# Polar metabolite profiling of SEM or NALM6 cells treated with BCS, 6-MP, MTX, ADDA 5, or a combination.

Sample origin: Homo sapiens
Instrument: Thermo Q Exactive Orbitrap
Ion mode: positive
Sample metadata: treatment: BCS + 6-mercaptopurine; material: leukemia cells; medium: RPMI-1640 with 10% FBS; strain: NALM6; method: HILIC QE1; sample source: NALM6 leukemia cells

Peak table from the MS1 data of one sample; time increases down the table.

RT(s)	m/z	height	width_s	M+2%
135	223.107	5.5e5	8	-
135	643.079	5.1e5	10	-
135	364.059	5.0e5	13	-
135	302.195	5.0e5	6	-
135	552.091	5.0e5	10	-
135	219.056	4.9e5	10	-
135	392.054	4.8e5	8	-
135	358.064	4.8e5	6	-
135	258.169	4.6e5	11	-
135	297.134	4.5e5	11	-
135	435.150	4.2e5	11	-
135	253.118	4.2e5	21	-
135	358.137	4.1e5	6	-
135	315.144	4.1e5	11	-
135	163.132	4.1e5	6	-
135	313.129	4.0e5	8	-
135	461.206	4.0e5	45	-
135	170.044	3.6e5	6	-
135	240.159	3.5e5	8	-
135	346.156	3.4e5	5	-
135	305.076	3.3e5	13	-
135	343.140	3.1e5	6	-
135	287.232	3.1e5	8	-
135	239.138	2.9e5	18	-
135	193.158	2.9e5	21	-
135	228.159	2.9e5	10	-
135	400.243	2.7e5	6	-
135	435.219	2.6e5	16	-
135	303.144	2.6e5	16	-
135	505.112	2.4e5	8	-
135	137.096	2.1e5	13	-
135	183.101	2.1e5	6	-
135	178.122	2.0e5	16	-
135	362.156	1.8e5	16	-
137	421.135	7.0e5	21	-
137	180.065	2.8e5	16	-
138	298.103	7.8e5	19	-
138	280.092	6.8e5	18	-
138	419.119	6.1e5	10	-
138	493.120	4.7e5	14	-
138	308.087	4.5e5	14	-
138	256.069	4.2e5	11	-
138	295.053	4.1e5	11	-
138	495.135	3.8e5	8	-
138	328.077	3.2e5	14	-
138	314.097	3.2e5	14	-
138	341.170	2.2e5	6	-
138	420.029	2.1e5	10	-
138	342.101	2.1e5	16	-
138	196.084	1.6e5	8	-
140	423.150	9.5e5	21	-
140	431.036	5.7e5	19	-
140	296.087	5.4e5	19	-
140	193.143	4.9e5	10	-
140	445.173	4.7e5	11	-
140	380.108	4.0e5	8	-
140	437.076	3.9e5	14	-
140	485.110	2.5e5	11	-
140	197.103	1.4e5	11	-
140	251.175	1.3e5	11	-
141	307.187	8.5e5	6	-
141	124.050	5.8e5	30	-
141	304.128	3.0e5	16	-
141	355.172	2.9e5	8	-
141	128.034	1.6e5	8	-
145	311.048	8.4e5	16	-
145	282.108	4.0e5	21	-
146	231.123	7.2e5	19	-
146	211.045	7.0e5	19	-
146	315.010	6.7e5	16	-
146	409.030	5.1e5	8	-
146	394.070	5.1e5	16	-
146	230.092	4.5e5	24	-
146	404.156	4.1e5	46	-
146	299.003	3.9e5	18	-
146	363.079	3.8e5	21	-
146	218.092	3.7e5	42	-
146	192.113	3.6e5	18	-
146	369.038	3.5e5	16	-
146	277.043	3.4e5	14	-
146	293.124	3.1e5	21	-
146	154.049	3.0e5	24	-
146	535.022	2.9e5	6	-
146	240.152	2.7e5	10	-
146	363.058	2.7e5	11	-
146	278.077	2.4e5	18	-
146	180.102	2.4e5	11	-
146	306.108	2.4e5	37	-
146	246.087	2.3e5	13	-
146	327.022	2.2e5	14	-
146	299.087	2.1e5	16	-
146	254.077	1.8e5	13	-
146	84.044	1.7e5	19	-
146	104.070	1.5e5	8	-
148	404.031	9.6e5	13	-
148	261.086	7.7e5	13	-
148	239.049	5.3e5	10	-
148	277.081	4.8e5	16	-
148	147.055	4.7e5	19	-
148	150.078	4.5e5	21	-
148	351.082	4.2e5	21	-
148	167.070	3.8e5	22	-
148	376.059	3.5e5	16	-
148	260.102	2.9e5	19	-
148	383.155	2.7e5	10	-
148	308.069	2.3e5	19	-
148	227.019	1.9e5	11	-
149	233.091	5.0e5	42	-
149	387.129	3.3e5	21	-
149	200.055	3.0e5	8	-
149	343.077	2.9e5	16	-
149	543.066	2.1e5	16	-
149	116.070	1.9e5	19	-
151	220.071	6.6e5	42	-
151	196.096	6.2e5	13	-
151	437.166	3.3e5	18	-
151	364.113	2.8e5	13	-
151	189.063	2.6e5	8	-
151	91.724	1.6e5	27	-
153	220.107	9.5e5	13	-
153	309.107	7.8e5	16	-
153	395.054	7.0e5	13	-
153	349.150	6.8e5	13	-
153	212.149	5.8e5	11	-
153	167.091	5.1e5	22	-
153	270.108	4.7e5	11	-
153	276.097	4.6e5	14	-
153	321.119	4.6e5	19	-
153	350.098	4.2e5	13	-
153	339.129	3.8e5	42	-
153	148.086	3.7e5	14	-
153	351.129	2.8e5	32	-
153	133.086	2.8e5	8	-
153	142.122	2.7e5	18	-
153	291.095	2.7e5	14	-
153	537.190	2.4e5	6	-
153	188.128	2.3e5	22	-
153	380.145	2.1e5	29	-
153	494.085	2.1e5	18	-
153	378.129	2.0e5	13	-
153	136.075	1.9e5	13	-
153	262.118	1.9e5	22	-
153	339.082	1.8e5	18	-
153	75.100	1.8e5	14	-
154	238.118	8.0e5	21	-
154	478.091	7.8e5	16	-
154	211.107	7.8e5	26	-
154	294.108	7.4e5	13	-
154	393.069	7.2e5	16	-
154	264.097	7.2e5	16	-
154	333.155	7.1e5	16	-
154	222.087	7.0e5	10	-
154	181.097	6.9e5	10	-
154	221.055	6.6e5	27	-
154	249.086	5.9e5	24	-
154	221.091	5.7e5	27	-
154	240.180	5.5e5	6	-
154	408.139	4.9e5	13	-
154	290.113	4.6e5	13	-
154	233.103	4.6e5	14	-
154	170.117	4.2e5	16	-
154	191.081	4.2e5	16	-
154	219.087	4.1e5	11	-
154	506.086	4.1e5	29	-
154	217.108	3.9e5	16	-
154	174.149	3.6e5	11	-
154	361.150	3.5e5	13	-
154	449.112	3.3e5	22	-
154	238.064	3.2e5	10	-
154	274.273	3.2e5	8	-
154	356.036	3.1e5	8	-
154	415.201	3.1e5	14	-
154	559.058	3.0e5	26	-
154	292.128	2.9e5	10	-
154	289.129	2.7e5	24	-
154	254.113	2.7e5	37	-
154	283.078	2.6e5	58	-
154	337.102	2.6e5	38	-
154	167.139	2.5e5	8	-
154	172.133	2.3e5	98	-
154	350.134	2.3e5	19	-
154	112.075	2.2e5	13	-
154	238.089	2.0e5	30	-
156	178.061	5.6e5	14	-
156	235.107	4.6e5	16	-
156	167.024	4.5e5	16	-
156	152.070	4.4e5	19	-
156	413.126	4.1e5	10	-
156	119.060	2.9e5	24	-
156	221.169	2.8e5	8	-
156	424.134	2.2e5	13	-
156	378.169	2.2e5	13	-
156	162.055	2.0e5	10	-
157	126.093	3.1e5	27	-
161	168.088	7.2e5	18	-
161	135.055	5.9e5	27	-
161	340.144	3.1e5	6	-
161	166.108	2.1e5	10	-
161	150.068	1.6e5	10	-
162	138.055	8.1e5	21	-
162	524.096	7.7e5	50	-
162	261.048	4.8e5	22	-
162	127.086	4.5e5	13	-
162	284.123	4.3e5	37	-
162	193.077	3.4e5	13	-
162	397.088	2.8e5	21	-
162	100.112	2.5e5	34	-
162	546.077	2.0e5	10	-
164	179.063	2.2e5	8	-
164	115.050	2.0e5	19	-
165	192.076	3.9e5	16	-
165	295.139	3.6e5	30	-
165	307.139	2.4e5	27	-
165	265.081	2.1e5	16	-
165	379.160	2.0e5	34	-
165	235.118	1.7e5	13	-
167	355.005	9.0e5	16	-
167	151.050	8.6e5	14	-
167	341.043	8.5e5	16	-
167	138.091	6.8e5	13	-
167	130.086	6.7e5	13	-
167	451.026	5.7e5	16	-
167	518.256	5.5e5	21	-
167	111.091	5.4e5	26	-
167	721.505	5.0e5	24	-
167	219.124	4.9e5	11	-
167	277.129	4.4e5	16	-
167	659.074	4.4e5	27	-
167	310.110	4.3e5	27	-
167	158.081	4.1e5	29	-
167	139.123	3.8e5	27	-
167	351.166	3.6e5	22	-
167	834.599	3.5e5	14	-
167	548.061	3.5e5	30	-
167	363.166	3.4e5	26	-
167	89.059	3.4e5	11	-
167	435.219	3.3e5	21	-
167	467.123	2.9e5	18	-
167	240.097	2.9e5	27	-
167	444.379	2.9e5	59	-
167	282.116	2.7e5	29	-
167	323.033	2.7e5	18	-
167	241.118	2.5e5	22	-
167	265.129	2.4e5	24	-
167	219.056	2.3e5	75	-
167	204.076	2.2e5	24	-
167	254.107	2.0e5	14	-
167	158.096	2.0e5	11	-
167	328.077	1.9e5	14	-
167	86.060	1.7e5	10	-
169	280.128	7.5e5	22	-
169	349.095	5.3e5	22	-
169	298.139	4.2e5	22	-
169	208.154	3.8e5	11	-
169	307.038	3.6e5	16	-
169	298.110	3.5e5	29	-
169	203.062	3.4e5	67	-
169	127.050	3.2e5	24	-
169	278.074	3.1e5	13	-
169	310.102	2.9e5	51	-
169	205.108	2.4e5	19	-
169	338.134	2.3e5	26	-
169	104.070	2.2e5	16	-
169	790.622	2.1e5	10	-
169	368.108	2.1e5	27	-
169	507.117	1.9e5	18	-
169	309.155	1.8e5	11	-
170	324.064	8.4e5	22	-
170	281.113	5.6e5	22	-
170	337.113	3.6e5	37	-
170	384.139	2.2e5	34	-
170	112.075	2.2e5	46	-
170	362.156	2.1e5	26	-
170	258.097	1.9e5	16	-
170	163.086	1.6e5	11	-
172	170.044	8.7e5	19	-
172	82.052	7.0e5	11	-
172	182.092	7.0e5	27	-
172	154.097	6.8e5	14	-
172	352.113	6.5e5	26	-
172	171.112	6.4e5	69	-
172	299.087	6.2e5	24	-
172	203.081	5.2e5	18	-
172	207.076	4.9e5	22	-
172	313.150	4.6e5	18	-
172	270.096	4.5e5	16	-
172	364.059	4.3e5	27	-
172	226.070	4.0e5	18	-
172	188.055	3.8e5	14	-
172	328.110	3.3e5	27	-
172	438.220	3.2e5	29	-
172	188.082	3.2e5	22	-
172	207.124	2.9e5	10	-
172	393.089	2.8e5	14	-
172	223.107	2.8e5	16	-
172	110.060	2.8e5	11	-
172	223.071	2.7e5	30	-
172	203.175	2.4e5	8	-
172	367.059	2.0e5	22	-
172	113.107	2.0e5	32	-
172	436.080	1.8e5	10	-
173	355.063	3.0e5	11	-
173	465.074	2.8e5	19	-
178	411.096	9.1e5	22	-
178	234.133	6.6e5	22	-
178	322.139	5.6e5	16	-
178	468.107	5.5e5	21	-
178	311.123	5.0e5	19	-
178	268.092	5.0e5	35	-
178	329.133	4.7e5	19	-
178	209.092	4.7e5	40	-
178	167.092	4.6e5	14	-
178	237.086	4.5e5	40	-
178	506.256	4.0e5	30	-
178	210.087	3.5e5	21	-
178	194.044	2.6e5	19	-
178	296.087	2.4e5	37	-
178	352.320	2.4e5	43	-
178	134.081	2.3e5	11	-
178	350.156	2.0e5	16	-
178	180.065	1.9e5	8	-
178	179.063	1.9e5	11	-
180	353.116	9.2e5	21	-
180	152.081	9.0e5	19	-
180	255.108	8.1e5	11	-
180	491.104	5.9e5	26	-
180	245.113	5.5e5	13	-
180	154.061	5.5e5	13	-
180	354.074	5.1e5	21	-
180	299.123	5.0e5	22	-
180	378.075	4.3e5	26	-
180	474.009	4.3e5	29	-
180	314.134	3.8e5	24	-
180	208.071	3.1e5	18	-
180	181.060	2.9e5	41	-
180	498.878	2.8e5	24	-
180	330.081	2.8e5	8	-
180	326.134	2.6e5	32	-
180	353.097	2.1e5	24	-
180	492.013	2.1e5	26	-
180	286.103	2.1e5	10	-
180	502.242	1.8e5	13	-
180	157.097	1.7e5	11	-
181	253.081	8.5e5	14	-
181	235.068	7.7e5	14	-
181	200.055	7.4e5	13	-
181	878.875	5.8e5	16	-
181	482.905	5.5e5	21	-
181	226.082	5.1e5	14	-
181	308.123	4.4e5	32	-
181	255.097	4.3e5	29	-
181	257.095	4.0e5	30	-
181	365.091	4.0e5	32	-
181	317.097	3.3e5	25	-
181	80.020	3.2e5	14	-
181	396.140	3.0e5	24	-
181	354.129	2.9e5	13	-
181	180.076	2.8e5	11	-
181	263.102	2.7e5	56	-
181	256.129	2.4e5	37	-
181	522.026	2.3e5	18	-
181	537.191	2.3e5	22	-
181	288.107	2.0e5	14	-
183	196.108	8.9e5	30	-
183	269.076	6.0e5	22	-
183	336.109	5.4e5	24	-
183	460.041	5.0e5	16	-
183	369.092	4.9e5	22	-
183	396.198	4.2e5	13	-
183	290.086	3.7e5	10	-
183	334.112	3.6e5	22	-
183	232.154	3.4e5	11	-
183	274.091	3.0e5	13	-
183	342.129	2.9e5	29	-
183	184.084	2.6e5	43	-
183	202.180	2.5e5	25	-
183	370.124	2.3e5	35	-
183	159.076	2.3e5	18	-
183	279.108	2.2e5	14	-
183	256.967	1.6e5	16	-
185	224.102	9.5e5	42	-
185	257.062	8.7e5	38	-
185	246.060	8.3e5	35	-
185	257.065	7.3e5	16	-
185	258.073	7.1e5	38	-
185	216.086	5.1e5	21	-
185	166.089	4.8e5	10	-
185	563.053	3.7e5	27	-
185	298.103	3.5e5	14	-
185	189.065	3.3e5	13	-
185	120.047	2.8e5	10	-
185	246.097	2.6e5	14	-
185	384.103	2.3e5	54	-
185	419.112	1.9e5	13	-
186	243.061	9.7e5	49	-
186	594.041	8.7e5	22	-
186	215.066	7.4e5	37	-
186	150.055	6.2e5	13	-
186	846.903	5.9e5	21	-
186	324.118	5.4e5	22	-
